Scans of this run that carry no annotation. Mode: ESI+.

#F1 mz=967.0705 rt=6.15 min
234.0083;0.17
268.0339;0.16
306.7708;0.15
366.1407;0.11
463.8708;0.14
466.9978;0.11
469.1969;0.12
491.9488;0.18
562.5573;0.11
564.6591;0.12
566.9509;0.13
568.5445;0.10
613.4971;0.12
705.6121;0.10
740.8877;0.11
745.2836;0.09
789.9662;0.23
921.9501;0.12
922.0027;1.00
922.9553;0.11
923.0530;0.24
927.1108;0.11
936.2360;0.03

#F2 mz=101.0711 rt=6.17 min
79.0185;0.40
90.5253;0.44
101.0692;1.00

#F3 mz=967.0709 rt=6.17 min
273.9943;0.18
306.7712;0.12
411.9387;0.21
422.2339;0.21
558.6741;0.13
610.5316;0.19
666.3360;0.12
672.8230;0.23
677.9408;0.13
678.0086;0.07
721.7044;0.08
764.6923;0.11
787.0222;0.13
789.9490;0.12
790.0025;0.13
809.0372;0.09
817.0299;0.18
863.9946;0.11
879.3024;0.05
889.4236;0.12
921.9073;0.42
922.0126;1.00
922.0983;0.11
922.9996;0.19
924.0072;0.19
948.9272;0.03
965.0358;0.13

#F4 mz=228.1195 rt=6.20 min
119.9798;0.32
124.1143;0.04
129.9494;0.14
145.9493;0.14
150.8936;0.21
205.0380;0.10
228.1167;1.00

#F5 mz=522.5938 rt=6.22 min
128.9633;0.24
268.8394;0.20
298.3463;0.36
299.0450;0.11
325.0278;0.13
332.0608;0.06
344.0269;0.15
358.1275;0.16
407.1501;0.11
413.8647;0.15
463.2034;0.12
476.1721;0.15
480.3550;0.19
498.4895;0.31
516.6909;0.18
519.0325;0.09
522.5968;1.00

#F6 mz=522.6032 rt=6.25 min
136.9222;0.06
271.3177;0.11
298.3486;0.26
338.1978;0.11
422.9032;0.14
432.8871;0.13
436.6837;0.08
486.8467;0.17
504.0474;0.14
522.5970;1.00

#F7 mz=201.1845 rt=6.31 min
113.9634;0.11
117.0857;0.16
159.9447;0.10
160.9677;0.10
163.1444;0.08
182.9677;0.18
201.1876;1.00

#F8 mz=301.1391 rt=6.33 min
131.0691;0.08
255.1571;0.09
284.2976;0.12
296.9125;0.10
301.1394;1.00

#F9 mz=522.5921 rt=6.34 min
299.0862;0.86
307.2409;0.90
338.0369;0.83
343.1252;0.23
381.3126;0.96
403.8782;0.65
462.2273;0.90
462.7432;0.45
480.9565;0.65
486.0587;0.49
486.1661;0.87
505.1035;1.00

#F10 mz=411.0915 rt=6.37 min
82.0241;0.08
83.0206;0.11
195.9409;0.09
279.2448;0.08
314.8020;0.06
369.8177;0.03
392.8151;0.04
393.3059;0.09
411.0959;1.00

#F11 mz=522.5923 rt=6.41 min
142.9411;0.08
201.9773;0.09
227.1968;0.12
228.1219;0.14
271.3125;0.06
296.8915;0.09
299.9228;0.09
309.1783;0.10
313.0593;0.09
340.0172;0.08
440.6612;0.08
445.1899;0.07
476.9351;0.11
480.1086;0.06
482.9819;0.09
497.1770;0.02
504.0570;0.07
522.5961;1.00

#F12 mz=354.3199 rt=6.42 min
99.0617;0.24
117.0741;0.10
127.0947;0.16
131.0878;0.20
131.1139;0.22
157.1053;0.17
185.9206;0.07
192.1097;0.18
228.1251;0.18
229.1211;0.06
274.8608;0.12
293.2575;0.05
294.2534;0.19
310.1105;0.17
312.8778;0.12
313.2936;0.18
313.9149;0.25
314.2009;0.06
314.2932;0.38
316.1022;0.06
319.0518;0.20
327.0534;0.12
331.3083;1.00
332.3130;0.27
337.2059;0.15
338.1769;0.06

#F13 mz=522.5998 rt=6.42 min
199.9764;0.09
214.1014;0.12
241.1004;0.12
254.9221;0.12
270.3100;0.18
298.3572;0.17
299.3452;0.10
302.0477;0.12
319.1638;0.13
386.7068;0.08
400.8499;0.11
440.9311;0.13
520.5284;0.03
522.5931;1.00

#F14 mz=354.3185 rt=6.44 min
78.0062;0.11
113.0724;0.24
147.0810;0.06
153.0967;0.13
208.8424;0.11
228.1205;0.73
239.2166;0.16
259.9640;0.09
265.8689;0.11
291.2519;0.09
295.2862;0.11
298.2456;0.12
312.7524;0.08
313.2953;0.19
331.3011;0.35
332.3093;0.14
333.3048;0.33
336.3001;0.14
354.3180;1.00

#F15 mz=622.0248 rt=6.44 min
119.9550;0.08
269.9424;0.06
287.9405;0.10
288.9317;0.07
304.8628;0.09
330.9453;0.09
347.9637;0.09
350.9548;0.07
374.0226;0.06
393.9866;0.08
410.0848;0.06
413.9763;0.10
433.9866;0.09
446.9737;0.16
455.9791;0.06
475.9785;0.12
477.1390;0.06
477.9788;0.05
478.0099;0.10
493.9976;0.08
525.5184;0.10
539.9451;0.08
540.0023;0.13
540.6976;0.06
542.9771;0.05
543.9550;0.06
558.0182;0.06
622.0304;1.00

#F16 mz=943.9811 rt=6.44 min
133.0835;0.89
228.1207;0.67
388.9724;0.73
408.2502;0.62
428.6798;0.34
499.1033;0.45
517.2163;0.18
572.5786;0.60
648.9894;1.00
700.9186;0.35
803.0267;0.52
853.0043;0.20
927.7945;0.71

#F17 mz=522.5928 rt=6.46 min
99.9841;0.66
204.8358;0.61
207.0441;0.56
247.9163;0.42
253.0720;1.00
254.8220;0.71
289.8537;0.52
298.3465;0.56
299.3528;0.45
315.1957;0.70
318.0262;0.57
319.9387;0.31
340.0244;0.65
432.9328;0.95
450.8089;0.86
451.3913;0.11
477.9242;0.37
498.5047;0.31
517.0840;0.51
519.1760;0.51

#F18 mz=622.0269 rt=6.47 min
169.0121;0.07
227.2621;0.03
229.1202;0.10
229.8385;0.08
238.8541;0.09
241.9497;0.11
267.9409;0.09
292.9351;0.10
331.9591;0.07
353.9610;0.07
393.9834;0.13
403.1146;0.05
418.6584;0.10
431.9988;0.07
455.9697;0.10
476.0487;0.04
477.9979;0.12
506.9950;0.09
540.0240;0.11
551.1550;0.09
558.0079;0.08
562.3599;0.09
577.0433;0.08
581.0003;0.07
589.2847;0.05
617.1880;0.04
622.0270;1.00

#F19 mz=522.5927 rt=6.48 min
231.1397;0.08
256.8237;0.05
298.3364;0.08
300.0317;0.09
364.7151;0.10
384.2260;0.08
402.7017;0.10
407.9167;0.08
424.2394;0.08
435.2041;0.09
461.3280;0.10
507.4955;0.08
522.5932;1.00

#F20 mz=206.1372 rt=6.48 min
76.0756;0.87
102.0588;0.65
167.9716;1.00
188.1228;0.79

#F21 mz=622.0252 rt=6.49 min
186.0731;0.03
186.9621;0.08
227.9145;0.15
227.9891;0.07
258.2704;0.08
267.9381;0.11
287.9453;0.08
289.9406;0.18
317.1698;0.07
329.9524;0.02
351.9552;0.07
353.9581;0.06
393.9642;0.07
413.9770;0.09
471.8907;0.07
475.9876;0.03
536.8153;0.03
540.0056;0.12
542.0258;0.09
549.9068;0.06
557.9958;0.04
558.1314;0.09
561.0101;0.08
585.0977;0.03
590.7428;0.10
593.5945;0.03
622.0256;1.00

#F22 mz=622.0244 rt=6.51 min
183.0326;0.12
227.9280;0.13
228.1339;0.10
229.9255;0.07
274.9294;0.10
285.9515;0.10
288.7621;0.09
306.1095;0.08
329.9654;0.08
331.9637;0.08
354.0067;0.08
368.0385;0.09
371.9630;0.09
396.9501;0.08
412.0551;0.08
415.9673;0.09
419.1318;0.07
437.9357;0.07
455.9839;0.08
477.9907;0.14
478.9906;0.18
499.0140;0.07
499.1196;0.07
524.8890;0.08
540.0213;0.11
558.0348;0.09
619.4418;0.07
622.0333;1.00

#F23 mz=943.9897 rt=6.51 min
228.0902;0.30
228.1230;0.42
295.8443;0.05
320.8668;0.16
359.0172;0.06
382.7377;0.37
407.9912;0.26
472.6911;0.17
477.1220;0.18
587.5808;0.15
591.3813;0.24
611.7869;0.17
662.6010;0.27
737.6030;0.15
800.7157;0.23
819.6049;0.33
841.0067;0.23
857.5392;0.32
866.7253;0.17
871.8832;0.17
892.2079;0.31
902.6871;0.19
943.9944;1.00

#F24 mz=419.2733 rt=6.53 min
216.9321;0.20
256.8802;0.15
293.8158;0.20
299.1843;0.22
330.8990;0.15
357.1997;0.23
419.2744;1.00

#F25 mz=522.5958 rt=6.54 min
220.9979;0.06
228.1318;0.06
270.3246;0.08
295.1930;0.03
316.7737;0.04
319.8464;0.02
340.0108;0.06
341.1124;0.06
429.9969;0.04
453.5362;0.07
488.2536;0.04
500.9521;0.04
520.5839;0.04
522.5942;1.00

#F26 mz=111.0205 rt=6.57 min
89.5098;0.29
90.5077;0.55
91.5037;0.25
93.2246;0.08
98.5129;1.00
99.0831;0.16
99.5092;0.26
100.5072;0.28
108.5689;0.03
109.5157;0.30
111.0207;0.47

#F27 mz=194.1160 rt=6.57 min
107.0504;0.14
130.0221;0.21
135.0499;0.20
148.0834;0.05
176.0764;0.19
194.1185;1.00

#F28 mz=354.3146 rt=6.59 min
111.1021;0.07
113.0757;0.10
175.1580;0.09
186.9424;0.09
228.1173;0.15
238.8266;0.11
288.8405;0.07
295.2777;0.09
310.8386;0.07
311.1088;0.08
313.2064;0.12
313.2999;0.07
314.2957;0.12
320.8391;0.09
323.8669;0.10
331.3032;1.00
332.3125;0.09
333.3059;0.05
346.3255;0.08
352.3181;0.12
352.3500;0.07
352.3713;0.10
354.3184;0.71

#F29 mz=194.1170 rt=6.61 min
107.0461;0.15
152.9342;0.25
153.9297;0.05
169.9489;0.09
170.9442;0.18
171.9743;0.18
194.1152;1.00

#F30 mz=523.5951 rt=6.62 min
80.9619;0.79
138.9043;0.62
210.8543;0.53
244.2407;0.56
280.1850;0.85
293.1724;0.41
298.3498;1.00
300.0359;0.74
316.7761;0.83
331.1095;0.47
333.2544;0.86
368.8768;0.34
449.5081;0.15
455.3381;0.38
498.0026;0.26
499.0807;0.42
503.9226;0.53
521.5751;0.19

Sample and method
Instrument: maXis
Study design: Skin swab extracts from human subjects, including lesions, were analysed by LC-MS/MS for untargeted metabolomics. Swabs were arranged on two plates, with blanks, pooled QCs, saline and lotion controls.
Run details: run type: blank
Study: skin swabs
